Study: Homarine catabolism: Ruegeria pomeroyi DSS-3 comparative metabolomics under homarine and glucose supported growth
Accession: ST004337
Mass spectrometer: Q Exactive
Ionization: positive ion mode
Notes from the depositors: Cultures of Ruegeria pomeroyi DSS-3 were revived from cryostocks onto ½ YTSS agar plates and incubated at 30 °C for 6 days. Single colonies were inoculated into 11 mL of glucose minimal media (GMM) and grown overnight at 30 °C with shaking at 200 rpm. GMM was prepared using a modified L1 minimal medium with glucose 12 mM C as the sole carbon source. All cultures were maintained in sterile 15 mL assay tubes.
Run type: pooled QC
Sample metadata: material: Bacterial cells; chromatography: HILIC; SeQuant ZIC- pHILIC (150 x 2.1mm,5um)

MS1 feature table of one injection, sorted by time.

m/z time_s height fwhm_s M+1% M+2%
371.363 330 1.6e4 51 - -
240.232 330 1.5e4 14 - -
107.050 330 1.4e4 32 - -
143.083 331 7.2e4 5 - -
174.112 332 1.6e4 62 - -
128.131 333 8.5e4 14 - -
330.264 333 2.0e4 23 - -
202.217 333 1.9e4 30 - -
167.107 333 1.8e4 63 - -
278.203 333 1.5e4 154 - -
185.128 334 1.7e4 29 - -
170.154 334 1.5e4 54 - -
538.163 335 2.1e4 43 - -
162.111 335 2.0e4 51 - -
336.311 336 1.7e4 102 - -
268.154 336 1.7e4 28 - -
94.053 336 1.3e4 57 - -
423.183 337 2.0e4 28 - -
383.217 337 1.6e4 33 - -
226.053 337 1.4e4 8 - -
173.130 338 2.7e4 16 - -
240.171 338 1.7e4 45 - -
302.305 338 1.7e4 19 - -
482.405 338 1.4e4 31 - -
172.153 338 1.4e4 10 - -
214.180 338 1.4e4 15 - -
127.125 339 2.2e4 25 - -
140.011 339 2.1e4 25 - -
365.316 339 1.4e4 7 - -
128.131 340 9.1e4 11 - -
182.190 340 1.4e4 7 - -
332.162 341 2.1e4 17 - -
352.259 341 1.9e4 36 - -
218.936 341 1.8e4 62 - -
167.154 342 2.1e4 31 - -
209.154 342 1.8e4 11 - -
123.040 342 1.6e4 8 - -
227.200 342 1.6e4 55 - -
105.069 342 1.4e4 69 - -
244.191 343 2.6e4 8 - -
278.211 343 2.3e4 16 - -
144.927 343 2.2e4 62 - -
432.238 343 1.7e4 6 - -
318.300 343 1.6e4 6 - -
203.107 343 1.4e4 14 - -
82.049 343 1.4e4 7 - -
342.202 343 3.3e4 15 - -
262.144 343 2.0e4 25 - -
224.164 343 2.0e4 12 - -
151.123 343 1.9e4 92 - -
78.956 343 1.6e4 50 - -
295.210 343 1.5e4 47 - -
215.088 343 1.4e4 10 - -
182.048 344 3.3e4 17 - -
306.181 344 2.1e4 17 - -
356.880 344 1.7e4 66 - -
164.107 344 1.6e4 43 - -
220.170 344 1.6e4 83 - -
79.042 345 1.9e4 14 - -
187.144 345 1.7e4 66 - -
95.050 345 1.4e4 34 - -
226.159 346 4.9e4 68 - -
145.985 346 2.6e4 19 - -
213.093 346 1.6e4 52 - -
96.077 346 1.6e4 8 - -
140.143 347 5.0e4 34 - -
137.046 347 2.6e4 11 - -
237.196 347 2.0e4 23 - -
166.072 348 2.0e4 19 - -
334.310 348 1.8e4 145 - -
275.175 349 3.0e4 6 - -
186.222 349 2.9e4 13 - -
275.117 349 2.1e4 14 - -
469.938 349 1.9e4 38 - -
115.123 349 1.6e4 89 - -
81.045 350 1.3e5 158 - -
208.170 350 3.7e4 258 - -
474.893 350 3.0e4 19 - -
394.352 350 2.3e4 22 - -
380.337 350 1.9e4 29 - -
150.103 351 2.1e4 6 - -
91.030 352 1.1e5 556 - -
93.041 352 7.4e4 345 - -
112.062 352 4.2e4 12 - -
123.081 352 3.5e4 37 - -
140.107 352 2.6e4 9 - -
96.045 353 7.5e4 24 - -
226.802 353 3.4e4 17 - -
156.138 353 2.7e4 16 - -
192.175 353 2.7e4 56 - -
162.128 353 2.3e4 60 - -
340.268 353 2.2e4 26 - -
148.112 354 5.2e4 43 - -
134.097 354 2.8e4 20 - -
475.297 354 2.7e4 34 - -
493.327 354 2.4e4 20 - -
423.183 354 1.9e4 6 - -
123.944 354 1.8e4 9 - -
198.128 355 3.2e4 123 - -
185.128 355 1.9e4 10 - -
313.176 356 5.1e4 163 - -
234.185 356 4.0e4 57 - -
396.395 356 3.6e4 19 - -
445.165 356 3.1e4 34 - -
123.040 356 2.6e4 6 - -
105.045 357 6.3e4 192 - -
98.985 357 3.9e4 297 - -
126.103 357 2.2e4 9 - -
65.027 358 2.1e4 6 - -
220.133 359 8.2e4 260 - -
82.053 359 5.5e4 24 - -
123.899 359 2.9e4 7 - -
262.124 359 2.4e4 5 - -
126.091 359 2.3e4 8 - -
492.324 359 9.5e4 233 - -
141.510 359 4.4e4 24 - -
104.037 359 4.1e4 29 - -
163.056 360 6.7e4 18 - -
384.358 360 5.0e4 122 - -
90.055 360 4.7e4 62 - -
78.035 360 4.2e4 20 - -
84.058 360 2.9e4 17 - -
405.199 360 2.7e4 32 - -
60.058 361 9.7e4 61 - -
175.123 361 8.7e4 397 - -
141.106 361 5.1e4 8 - -
69.045 361 3.6e4 68 - -
342.202 361 2.3e4 10 - -
86.097 362 2.8e4 14 - -
110.060 362 2.4e4 18 - -
336.326 363 4.9e4 72 - -
133.064 363 3.7e4 42 - -
140.639 364 5.2e4 25 - -
196.108 364 4.8e4 18 - -
96.077 364 4.2e4 18 - -
243.207 364 3.7e4 117 - -
66.035 364 3.2e4 296 - -
107.071 364 3.2e4 5 - -
226.798 364 3.2e4 19 - -
119.061 365 7.2e4 18 - -
226.180 365 5.2e4 53 - -
298.114 365 3.2e4 20 - -
109.102 365 3.2e4 32 - -
79.042 365 2.7e4 25 - -
98.088 366 4.3e4 21 - -
316.285 366 3.2e4 72 - -
179.162 367 4.0e4 13 - -
537.166 367 3.2e4 57 - -
144.928 368 3.2e4 20 - -
259.148 368 2.9e4 15 - -
152.057 368 2.9e4 12 - -
329.280 369 3.8e4 106 - -
179.126 369 2.4e4 14 - -
213.093 369 2.3e4 9 - -
343.295 370 6.7e4 147 - -
151.131 370 4.6e4 53 - -
250.178 370 3.8e4 7 - -
226.795 370 3.0e4 9 - -
162.111 370 2.5e4 9 - -
199.181 370 2.4e4 11 - -
277.095 371 5.2e4 36 - -
392.287 371 3.5e4 31 - -
182.118 371 2.5e4 13 - -
151.087 371 2.4e4 13 - -
95.019 371 1.9e4 66 - -
274.274 372 6.3e4 30 - -
80.050 372 6.3e4 5 - -
136.087 372 5.4e4 4 - -
116.107 372 4.0e4 35 - -
400.244 372 3.2e4 30 - -
493.327 372 3.2e4 7 - -
152.071 372 3.1e4 9 - -
217.107 372 2.6e4 19 - -
302.147 373 2.1e4 20 - -
65.027 373 2.1e4 41 - -
137.107 374 3.6e4 55 - -
139.050 374 3.0e4 10 - -
171.084 374 3.0e4 20 - -
186.185 374 1.8e4 43 - -
171.138 374 3.2e4 28 - -
192.175 374 2.9e4 37 - -
107.071 374 2.4e4 52 - -
278.211 374 2.1e4 38 - -
371.363 375 1.9e4 26 - -
150.091 375 1.9e4 27 - -
423.183 375 1.7e4 15 - -
172.153 375 1.5e4 36 - -
225.196 375 1.4e4 59 - -
275.103 375 1.4e4 14 - -
241.155 376 9.8e4 513 - -
367.332 376 1.5e4 24 - -
195.027 377 3.5e4 20 - -
342.202 377 2.2e4 66 - -
383.218 377 1.7e4 19 - -
60.067 377 1.5e4 54 - -
95.050 377 1.5e4 49 - -
343.154 377 1.4e4 13 - -
158.154 378 2.5e4 31 - -
67.030 378 2.0e4 41 - -
475.297 378 1.6e4 48 - -
